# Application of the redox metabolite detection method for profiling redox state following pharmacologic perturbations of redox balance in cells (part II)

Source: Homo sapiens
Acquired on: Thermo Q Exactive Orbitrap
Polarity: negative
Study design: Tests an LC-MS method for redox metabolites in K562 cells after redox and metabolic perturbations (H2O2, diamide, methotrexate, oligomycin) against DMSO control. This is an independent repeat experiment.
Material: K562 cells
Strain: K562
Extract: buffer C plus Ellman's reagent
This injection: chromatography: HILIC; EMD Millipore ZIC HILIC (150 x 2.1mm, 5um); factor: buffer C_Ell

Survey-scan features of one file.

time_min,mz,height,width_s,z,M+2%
8.96,223.028,8.4e4,13,-,-
8.96,246.020,8.3e4,9,-,-
8.96,226.018,7.6e4,13,-,-
8.96,177.041,7.3e4,15,-,-
8.96,304.955,6.9e4,6,-,-
8.96,317.025,6.8e4,9,-,-
8.96,245.013,6.2e4,13,-,-
8.96,413.111,5.8e4,6,-,-
8.98,321.095,6.0e4,9,-,-
9.00,140.984,6.1e5,15,-,-
9.00,275.054,5.5e5,10,1,32
9.00,265.057,3.3e5,11,-,-
9.00,353.073,3.1e5,15,-,-
9.00,311.169,2.8e5,15,-,-
9.00,547.169,2.5e5,11,-,-
9.00,95.934,2.4e5,9,-,-
9.00,116.072,1.9e5,32,-,-
9.00,436.056,1.9e5,11,1,-
9.00,474.060,1.8e5,12,-,-
9.00,425.147,1.6e5,6,-,-
9.00,185.112,1.5e5,21,-,-
9.00,494.046,1.3e5,11,1,-
9.00,287.010,1.3e5,6,2,-
9.00,396.084,1.2e5,17,-,-
9.00,97.030,1.1e5,15,-,-
9.00,293.052,9.6e4,9,-,-
9.00,297.153,9.5e4,17,-,-
9.00,164.072,8.6e4,11,-,-
9.00,395.084,8.5e4,9,-,-
9.00,237.062,8.0e4,6,-,-
9.00,116.035,8.0e4,11,-,-
9.00,256.236,7.7e4,32,-,-
9.00,227.993,7.5e4,9,-,-
9.00,395.100,7.0e4,24,-,-
9.00,334.079,6.7e4,6,-,-
9.00,527.044,6.5e4,9,-,-
9.00,377.043,6.3e4,4,-,-
9.00,261.150,6.0e4,9,-,-
9.00,431.012,6.0e4,6,-,-
9.02,359.120,7.3e5,14,1,-
9.02,250.046,5.9e4,6,-,-
9.03,131.035,7.8e5,21,-,-
9.03,83.014,7.6e5,13,-,-
9.03,309.916,6.9e5,11,1,15
9.03,95.014,6.2e5,21,-,-
9.03,401.058,4.0e5,17,1,-
9.03,383.986,3.8e5,11,1,-
9.03,273.092,3.6e5,18,1,-
9.03,125.024,3.2e5,21,-,-
9.03,380.073,2.8e5,24,1,-
9.03,335.062,2.4e5,12,-,-
9.03,435.079,2.3e5,14,-,-
9.03,331.056,2.2e5,13,-,-
9.03,421.227,2.2e5,19,-,-
9.03,396.096,2.0e5,30,-,-
9.03,277.033,2.0e5,12,-,-
9.03,141.017,1.9e5,11,-,-
9.03,297.048,1.9e5,34,-,-
9.03,153.017,1.8e5,11,-,-
9.03,151.985,1.8e5,11,-,-
9.03,130.999,1.7e5,13,-,-
9.03,559.134,1.7e5,10,-,-
9.03,347.026,1.6e5,23,-,-
9.03,427.127,1.6e5,10,-,-
9.03,342.061,1.5e5,7,-,-
9.03,210.034,1.4e5,13,-,-
9.03,393.084,1.3e5,28,-,-
9.03,331.017,1.3e5,5,-,-
9.03,239.078,1.2e5,11,-,-
9.03,522.105,1.1e5,9,-,-
9.03,332.012,9.7e4,13,-,-
9.03,151.040,9.0e4,28,-,-
9.03,187.098,8.5e4,19,-,-
9.03,678.139,8.2e4,11,-,-
9.03,329.997,7.6e4,9,-,-
9.03,544.087,6.8e4,6,-,-
9.03,419.069,6.1e4,11,-,-
9.03,249.150,5.9e4,13,-,-
9.03,277.145,5.8e4,6,-,-
9.03,377.054,5.6e4,4,-,-
9.03,381.982,5.5e4,11,-,-
9.05,431.105,1.7e5,10,-,-
9.05,407.168,7.0e4,9,-,-
9.07,397.080,5.0e5,10,-,-
9.07,149.046,4.4e5,30,-,-
9.07,229.977,3.3e5,12,-,-
9.07,227.104,2.8e5,12,-,-
9.07,385.147,2.6e5,6,-,-
9.07,663.152,2.5e5,11,-,-
9.07,381.032,2.4e5,13,1,12
9.07,169.014,2.2e5,11,-,-
9.07,542.060,2.0e5,10,1,-
9.07,685.137,1.9e5,11,1,-
9.07,793.177,1.8e5,9,-,-
9.07,231.099,1.8e5,13,-,-
9.07,245.030,1.8e5,10,-,-
9.07,354.058,1.6e5,11,-,-
9.07,684.088,1.5e5,6,-,-
9.07,203.021,1.5e5,9,-,-
9.07,168.082,1.4e5,26,-,-
